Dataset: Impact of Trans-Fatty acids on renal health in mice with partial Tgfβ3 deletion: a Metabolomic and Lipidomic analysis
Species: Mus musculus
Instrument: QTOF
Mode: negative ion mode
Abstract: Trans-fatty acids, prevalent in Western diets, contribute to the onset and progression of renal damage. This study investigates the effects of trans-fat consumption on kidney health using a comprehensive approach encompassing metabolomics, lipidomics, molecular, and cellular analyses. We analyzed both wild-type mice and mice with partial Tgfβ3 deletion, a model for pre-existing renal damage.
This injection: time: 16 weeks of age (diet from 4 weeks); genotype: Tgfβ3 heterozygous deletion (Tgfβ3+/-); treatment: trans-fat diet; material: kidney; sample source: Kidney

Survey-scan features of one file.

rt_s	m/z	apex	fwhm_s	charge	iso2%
1968	264.964	1.4e3	11	-	-
1968	147.011	1.3e3	35	-	-
1968	488.827	1.2e3	14	-	-
1968	123.005	1.2e3	15	-	-
1968	215.867	1.1e3	5	-	-
1968	532.018	1.1e3	7	-	-
1968	297.153	1.1e3	23	-	-
1968	393.172	1.0e3	14	-	-
1968	299.932	1.0e3	5	-	-
1968	428.978	1.0e3	27	-	-
1968	248.886	1.0e3	14	-	-
1968	482.814	9.7e2	9	-	-
1969	128.878	3.1e3	12	-	-
1969	218.868	2.9e3	14	-	-
1969	160.842	2.0e3	10	-	-
1969	373.954	1.8e3	7	-	-
1969	263.868	1.7e3	20	-	-
1969	446.905	1.6e3	43	-	-
1969	213.916	1.5e3	11	-	-
1969	172.867	1.5e3	14	-	-
1969	344.979	1.3e3	48	-	-
1969	375.951	1.2e3	5	-	-
1969	974.933	1.1e3	146	-	-
1969	116.929	1.1e3	6	-	-
1970	142.993	3.2e3	58	-	-
1970	328.984	2.1e3	23	-	-
1970	443.830	1.8e3	16	-	-
1970	462.978	1.3e3	41	-	-
1970	324.991	1.1e3	12	-	-
1970	225.898	9.4e2	11	-	-
1971	129.976	2.4e3	12	-	-
1971	384.934	2.3e3	33	-	-
1971	375.843	1.4e3	19	-	-
1971	233.936	1.4e3	9	-	-
1971	61.989	1.3e3	17	-	-
1971	372.974	1.2e3	20	-	-
1971	856.947	9.7e2	38	-	-
1972	492.970	3.7e3	65	-	-
1972	588.897	1.5e3	30	-	-
1972	439.887	1.1e3	34	-	-
1972	181.992	1.1e3	43	-	-
1972	404.977	9.6e2	18	-	-
1973	316.948	3.8e3	32	-	-
1973	542.967	3.8e3	68	-	-
1973	137.900	1.4e3	19	-	-
1974	444.972	2.9e3	44	-	-
1974	562.970	1.7e3	52	-	-
1974	598.853	1.6e3	37	-	-
1974	666.837	1.5e3	38	-	-
1974	512.974	1.3e3	81	-	-
1974	756.955	1.1e3	37	-	-
1974	710.968	1.0e3	37	-	-
1976	143.937	1.5e3	42	-	-
1976	744.779	1.2e3	34	-	-
1976	734.825	1.1e3	34	-	-
1976	392.886	1.0e3	16	-	-
1976	500.977	9.9e2	47	-	-
1976	250.145	9.4e2	35	-	-
1977	398.886	2.1e3	37	-	-
1977	662.963	1.6e3	58	-	-
1977	478.828	1.6e3	45	-	-
1977	676.966	1.4e3	74	-	-
1977	624.961	1.2e3	42	-	-
1977	706.959	9.7e2	47	-	-
1977	116.986	9.7e2	18	-	-
1978	464.879	1.7e3	32	-	-
1978	656.884	1.4e3	29	-	-
1978	660.972	1.2e3	62	-	-
1978	862.948	1.1e3	61	-	-
1979	800.956	1.5e3	65	-	-
1979	408.844	1.4e3	37	-	-
1979	746.781	1.2e3	39	-	-
1979	812.766	1.2e3	20	-	-
1979	600.851	1.1e3	28	-	-
1979	926.949	1.1e3	36	-	-
1979	404.847	1.0e3	12	-	-
1979	224.907	9.9e2	36	-	-
1980	476.832	2.3e3	37	-	-
1980	826.955	1.3e3	129	-	-
1980	532.866	1.2e3	34	-	-
1980	876.952	1.2e3	90	-	-
1980	748.779	1.2e3	31	-	-
1980	229.916	9.5e2	17	-	-
1981	88.945	1.5e3	28	-	-
1981	612.806	1.5e3	32	-	-
1981	138.891	1.1e3	36	-	-
1982	260.916	2.2e3	35	-	-
1982	812.952	1.1e3	101	-	-
1982	892.943	1.0e3	35	-	-
1982	475.838	1.0e3	25	-	-
1984	148.918	2.8e3	36	-	-
1984	214.913	1.7e3	27	-	-
1984	624.765	1.1e3	29	-	-
1985	339.864	1.3e3	31	-	-
1985	668.838	1.0e3	32	-	-
1986	776.959	1.4e3	93	-	-
1986	344.858	1.4e3	38	-	-
1987	188.945	2.3e3	11	-	-
1987	544.819	1.9e3	32	-	-
1987	257.919	1.3e3	77	-	-
